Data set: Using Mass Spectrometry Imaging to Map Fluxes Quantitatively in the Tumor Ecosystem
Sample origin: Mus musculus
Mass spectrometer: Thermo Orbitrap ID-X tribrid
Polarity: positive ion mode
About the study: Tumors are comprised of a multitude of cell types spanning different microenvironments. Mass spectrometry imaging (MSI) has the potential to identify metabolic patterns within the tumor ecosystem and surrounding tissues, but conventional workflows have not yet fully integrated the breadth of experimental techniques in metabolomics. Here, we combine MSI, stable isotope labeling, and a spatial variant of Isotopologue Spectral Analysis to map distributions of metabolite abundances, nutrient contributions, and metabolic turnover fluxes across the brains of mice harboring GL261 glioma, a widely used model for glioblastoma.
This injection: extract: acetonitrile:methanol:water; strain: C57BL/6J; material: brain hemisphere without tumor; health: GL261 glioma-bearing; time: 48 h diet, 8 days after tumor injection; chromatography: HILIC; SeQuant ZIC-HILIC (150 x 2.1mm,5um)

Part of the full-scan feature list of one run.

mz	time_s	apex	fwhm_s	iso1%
162.009	656	4.7e3	20	-
170.118	656	4.3e3	22	-
126.066	656	3.5e3	98	-
96.044	656	3.4e3	10	-
150.055	656	3.2e3	39	-
126.055	656	3.2e3	14	-
124.039	656	2.9e3	123	-
124.076	656	2.7e3	147	-
97.065	656	2.2e3	55	-
133.063	656	1.7e3	20	-
202.180	658	2.3e4	389	13
138.091	658	2.3e4	211	-
130.086	658	1.3e4	10	-
105.045	658	1.2e4	22	-
115.087	658	1.1e4	31	-
152.071	658	9.3e3	22	-
114.091	658	9.1e3	14	-
72.081	658	5.6e3	12	-
100.112	658	5.5e3	14	-
95.060	658	5.4e3	16	-
171.149	658	4.3e3	80	-
84.080	658	4.2e3	16	-
86.096	658	4.1e3	14	-
202.924	658	3.9e3	33	-
100.024	658	3.3e3	12	-
114.055	658	2.9e3	39	-
189.123	658	1.9e3	16	-
81.044	660	1.4e4	43	-
130.108	660	4.4e3	16	-
202.177	660	3.0e3	90	-
212.092	662	4.8e4	27	-
88.076	662	5.3e3	14	-
86.060	662	5.0e3	29	-
129.102	662	3.5e3	61	-
84.044	662	3.4e3	29	-
200.128	662	2.7e3	88	-
590.801	662	2.6e3	16	-
164.007	662	2.6e3	39	-
436.847	662	2.5e3	92	-
203.082	662	1.9e3	14	-
217.997	662	1.7e3	16	-
147.113	664	4.9e4	16	-
130.086	664	1.9e4	14	-
104.037	664	1.1e4	68	-
84.081	664	1.1e4	14	-
147.112	664	7.6e3	22	-
499.041	664	6.8e3	12	-
89.060	664	6.1e3	24	-
103.075	664	6.1e3	20	-
145.986	664	5.8e3	27	-
91.054	664	5.4e3	18	-
521.023	664	3.9e3	14	-
522.987	664	2.5e3	10	-
103.131	664	2.4e3	35	-
111.080	664	2.3e3	27	-
152.107	664	2.3e3	30	-
199.956	664	2.0e3	35	-
116.143	666	4.6e3	26	-
164.067	666	4.2e3	69	-
629.838	666	2.4e3	45	-
528.886	666	2.3e3	24	-
152.071	668	1.0e4	25	-
139.050	668	3.5e3	131	-
345.058	668	2.8e3	14	-
134.081	668	2.4e3	16	-
112.051	670	9.4e3	18	-
114.091	670	8.0e3	22	-
72.081	670	5.2e3	23	-
123.080	670	4.5e3	14	-
102.055	670	3.5e3	12	-
146.980	672	7.0e4	12	-
130.109	672	1.0e4	16	-
83.060	672	8.1e3	25	-
154.086	672	6.3e3	33	-
162.009	672	5.3e3	20	-
130.966	672	4.2e3	65	-
75.055	672	2.4e3	57	-
138.055	672	2.4e3	74	-
96.044	674	4.3e3	12	-
168.068	674	1.7e3	8	-
132.102	675	6.3e3	37	-
239.963	675	1.8e3	12	-
98.984	677	3.1e4	33	-
177.975	677	1.1e4	41	-
190.107	677	7.9e3	8	-
188.070	677	4.9e3	18	-
375.905	677	2.7e3	65	-
375.921	677	2.6e3	43	-
142.086	677	2.5e3	35	-
376.902	677	2.1e3	37	-
146.081	677	1.8e3	29	-
400.244	677	1.7e3	51	-
91.029	679	3.8e4	106	7
178.975	679	1.3e4	12	-
432.847	679	2.3e3	27	-
395.891	679	2.0e3	43	-
175.118	681	4.6e4	6	20
79.042	681	4.4e4	47	-
145.134	681	1.2e4	10	-
100.076	681	6.3e3	37	-
157.028	681	4.4e3	27	-
99.055	681	4.3e3	8	-
86.096	681	4.2e3	29	-
126.055	681	3.9e3	29	-
166.086	681	3.9e3	29	-
144.065	681	3.4e3	51	-
290.269	681	3.0e3	102	-
90.021	681	2.0e3	16	-
239.135	681	1.7e3	10	-
551.884	681	1.7e3	10	-
105.045	683	9.5e3	29	-
158.154	683	7.5e3	14	-
273.955	683	5.5e3	160	-
97.991	683	4.5e3	96	-
151.096	683	4.0e3	47	-
173.081	683	3.9e3	84	-
172.116	683	3.5e3	35	-
222.029	683	3.3e3	186	-
277.986	683	2.9e3	70	-
180.102	683	2.2e3	16	-
132.965	683	1.7e3	14	-
146.980	685	7.3e4	20	-
112.051	685	1.2e4	23	-
253.965	685	1.1e4	286	-
141.051	685	8.4e3	61	-
116.071	685	7.9e3	39	-
139.123	685	7.9e3	47	-
113.107	685	7.2e3	23	-
89.060	685	6.0e3	12	-
116.143	685	5.3e3	18	-
202.228	685	4.8e3	59	-
213.073	685	4.5e3	23	-
105.055	685	3.8e3	21	-
148.060	685	3.8e3	88	-
125.107	685	3.5e3	12	-
158.092	685	3.3e3	14	-
97.076	685	3.2e3	25	-
112.087	685	2.8e3	73	-
152.107	685	2.5e3	66	-
241.964	685	1.8e3	51	-
244.190	685	1.8e3	37	-
175.116	687	1.7e4	8	-
132.077	687	5.3e3	10	-
100.024	687	4.5e3	25	-
101.071	687	3.3e3	21	-
273.917	687	3.2e3	23	-
168.069	687	2.8e3	25	-
239.149	687	2.8e3	33	-
120.065	687	2.3e3	45	-
552.885	687	2.1e3	25	-
70.065	687	2.0e3	12	-
212.092	689	6.2e4	53	-
352.928	689	3.9e4	121	-
178.975	689	1.3e4	18	-
236.934	689	7.2e3	20	-
86.060	689	4.8e3	16	-
154.086	689	3.6e3	20	-
460.837	689	3.3e3	41	-
416.864	689	2.7e3	31	-
528.887	689	2.6e3	16	-
374.897	689	1.7e3	14	-
173.477	691	1.2e4	27	-
145.985	691	5.3e3	12	-
105.954	691	3.2e3	10	-
132.065	691	2.7e3	92	-
113.035	691	1.8e3	35	-
177.975	693	1.3e4	10	-
93.040	693	6.4e3	14	-
188.070	693	5.1e3	10	-
130.086	693	4.9e3	16	-
111.092	693	4.7e3	10	-
471.885	693	4.2e3	61	-
432.847	693	2.4e3	72	-
189.087	693	1.9e3	14	-
296.905	693	1.8e3	18	-
228.196	693	1.7e3	12	-
396.887	695	1.0e4	180	-
158.154	695	7.4e3	23	-
634.794	695	6.9e3	114	-
95.060	695	6.3e3	23	-
100.076	695	6.1e3	12	-
113.107	695	6.1e3	14	-
123.080	695	5.7e3	22	-
99.055	695	4.7e3	14	-
84.044	695	3.2e3	20	-
189.123	695	2.8e3	106	-
97.065	695	2.3e3	12	-
81.045	697	3.6e4	10	-
190.107	697	9.2e3	10	-
152.071	697	6.0e3	8	-
100.024	697	4.9e3	37	-
110.071	697	3.8e3	27	-
100.039	697	2.4e3	117	-
107.060	697	2.2e3	20	-
160.075	699	8.6e3	16	-
131.118	699	7.9e3	21	-
89.060	699	6.3e3	14	-
103.075	699	5.4e3	8	-
72.081	699	4.9e3	14	-
107.070	699	1.8e3	18	-
213.092	699	1.7e3	16	-
130.159	701	1.2e4	14	-
103.956	701	7.0e3	14	-
123.100	701	5.5e3	12	-
132.102	701	4.8e3	10	-
111.092	701	4.2e3	10	-
126.055	701	4.1e3	27	-
116.143	701	4.0e3	12	-
110.060	701	3.2e3	27	-
102.055	701	3.1e3	29	-
238.935	701	3.0e3	57	-
80.045	701	2.6e3	66	-
151.096	701	2.6e3	18	-
129.066	701	2.4e3	37	-
134.071	701	2.0e3	45	-
203.082	701	1.7e3	23	-
98.984	703	3.2e4	31	-
74.096	703	2.1e4	33	-
162.009	703	7.6e3	21	-
123.040	703	6.4e3	63	-
374.909	703	4.7e3	63	-
133.063	703	1.9e3	18	-
114.091	705	6.2e3	10	-
99.055	705	4.6e3	20	-
72.081	705	4.4e3	8	-
614.807	705	3.8e3	27	-
195.088	705	2.5e3	61	-
92.036	707	3.8e4	25	-
575.827	707	2.2e3	27	-
127.050	707	2.2e3	39	-
178.975	709	1.5e4	27	-
83.060	709	6.3e3	14	-
139.018	709	3.8e3	10	-
454.829	709	2.5e3	59	-
376.902	709	1.9e3	25	-
146.980	711	7.1e4	18	-
146.978	711	1.4e4	27	-
145.134	711	1.2e4	41	-
173.478	711	1.1e4	29	-
188.070	711	5.0e3	33	-
151.096	711	4.4e3	10	-
86.096	711	3.7e3	12	-
154.123	711	3.3e3	188	-
130.086	711	3.2e3	12	-
90.055	711	2.8e3	14	-
629.838	711	2.6e3	33	-
269.107	711	2.0e3	25	-
81.044	713	9.7e3	23	-
103.075	713	5.8e3	14	-
86.060	713	5.5e3	18	-
157.028	713	5.5e3	45	-
116.143	713	4.5e3	37	-
220.932	713	4.3e3	88	-
202.924	713	3.7e3	12	-
141.051	715	9.2e3	29	-
100.076	715	5.5e3	16	-
132.102	715	4.5e3	22	-
111.092	715	3.8e3	27	-
84.044	715	3.1e3	16	-
121.086	717	1.1e4	86	-
88.076	717	5.6e3	14	-
95.060	717	5.0e3	31	-
128.071	717	4.6e3	80	-
170.118	717	4.6e3	37	-
152.071	717	4.4e3	43	-
124.087	717	2.7e3	8	-
139.095	717	2.4e3	49	-
588.837	717	2.3e3	29	-
551.870	717	1.7e3	43	-
261.949	717	1.7e3	27	-
74.096	718	7.4e4	49	-
146.980	718	7.2e4	12	-
130.159	718	1.4e4	49	-
112.051	718	9.4e3	20	-
105.045	718	7.9e3	27	-
131.118	718	7.4e3	23	-
93.040	718	6.0e3	29	-
89.060	718	5.9e3	27	-
116.002	718	4.6e3	41	-
397.993	718	2.5e3	78	-
97.065	718	2.5e3	76	-
616.827	718	2.2e3	18	-
416.873	720	3.3e4	242	-
87.044	720	1.0e4	76	-
162.009	720	9.7e3	25	-
100.076	720	5.3e3	8	-
204.089	720	2.8e3	55	-
133.063	720	2.2e3	8	-
190.067	720	2.0e3	51	-
150.077	720	1.8e3	23	-
103.075	722	5.7e3	10	-
164.067	722	5.4e3	70	-
130.086	722	4.7e3	37	-
202.924	722	4.5e3	16	-
91.054	722	4.2e3	12	-
456.854	722	3.9e3	61	-
101.071	722	3.0e3	37	-
383.217	722	1.6e3	25	-
252.137	722	1.6e3	27	-
190.107	724	9.2e3	27	-
412.864	724	4.3e3	149	-
149.023	724	2.9e3	53	-
454.870	724	2.3e3	27	-
196.133	724	2.0e3	63	-
79.042	726	4.3e4	12	-
270.148	726	9.3e3	145	-
139.123	726	8.4e3	35	-
158.154	726	8.0e3	43	-
235.913	726	7.2e3	98	-
145.985	726	6.3e3	18	-
72.081	726	5.7e3	20	-
123.080	726	4.8e3	12	-
173.081	726	4.6e3	18	-
151.096	726	3.3e3	16	-
74.060	726	2.7e3	35	-
588.826	726	2.0e3	102	-
180.102	726	1.7e3	29	-
160.076	728	2.2e4	43	14
258.920	728	1.5e4	219	-
80.049	728	1.2e4	18	-
103.956	728	8.7e3	20	-
123.100	728	8.3e3	27	-
88.076	728	6.6e3	25	-
103.075	728	6.6e3	12	-
191.091	728	5.4e3	117	-
86.060	728	5.1e3	10	-
164.007	728	4.3e3	41	-
75.100	728	2.9e3	23	-
100.076	730	6.0e3	10	-
115.087	730	5.7e3	14	-
494.851	730	5.3e3	139	-
130.966	730	4.5e3	20	-
105.954	730	4.2e3	41	-
97.991	730	3.6e3	33	-
84.044	730	3.1e3	12	-
199.956	730	2.6e3	65	-
434.871	730	2.6e3	66	-
322.186	730	2.3e3	25	-
376.921	730	2.1e3	21	-
96.081	730	2.1e3	16	-
320.894	730	2.0e3	43	-
193.143	730	1.8e3	22	-
169.097	730	1.7e3	47	-
112.051	732	1.2e4	22	-
233.915	732	8.9e3	65	-
113.107	732	7.2e3	53	-
83.060	732	6.1e3	20	-
111.092	732	4.5e3	14	-
96.044	732	4.3e3	51	-
125.071	732	3.5e3	12	-
134.012	732	3.4e3	51	-
137.046	732	2.9e3	63	-
105.055	732	2.9e3	25	-
107.060	732	2.8e3	76	-
75.100	732	2.6e3	41	-
162.009	734	7.4e3	20	-
163.133	734	4.6e3	90	-
123.080	734	4.0e3	12	-
100.112	734	3.6e3	33	-
612.783	734	2.4e3	20	-
169.086	734	2.2e3	20	-
173.477	736	1.1e4	43	-
93.040	736	4.3e3	8	-
202.924	736	4.1e3	16	-
250.941	736	2.5e3	18	-
396.878	736	1.7e3	35	-
332.926	736	1.7e3	49	-
131.118	738	7.2e3	14	-
103.131	738	2.1e3	49	-
110.060	740	4.0e3	55	-
125.071	740	3.9e3	22	-
374.897	740	1.7e3	39	-
529.903	740	1.6e3	25	-
89.060	742	6.7e3	18	-
95.060	742	5.8e3	20	-
111.055	742	4.0e3	10	-
124.087	742	2.4e3	31	-
252.939	742	2.1e3	37	-
188.070	744	6.1e3	31	-
93.045	744	4.4e3	41	-
206.154	744	3.8e3	51	-
498.822	744	3.5e3	106	-
100.112	744	3.5e3	22	-
190.107	746	1.2e4	20	-
114.091	746	8.1e3	33	-
93.040	746	5.6e3	31	-
139.018	746	5.5e3	37	-
159.061	746	5.2e3	86	-
99.055	746	4.9e3	8	-
111.092	746	4.4e3	23	-
130.050	746	3.7e3	123	-
105.054	746	3.7e3	14	-
184.073	746	3.4e3	47	-
594.832	746	3.3e3	106	-
132.965	746	2.8e3	27	-
151.087	746	2.6e3	18	-
551.885	746	2.5e3	25	-
127.050	746	2.5e3	27	-
277.926	746	2.3e3	29	-
149.060	746	1.9e3	29	-
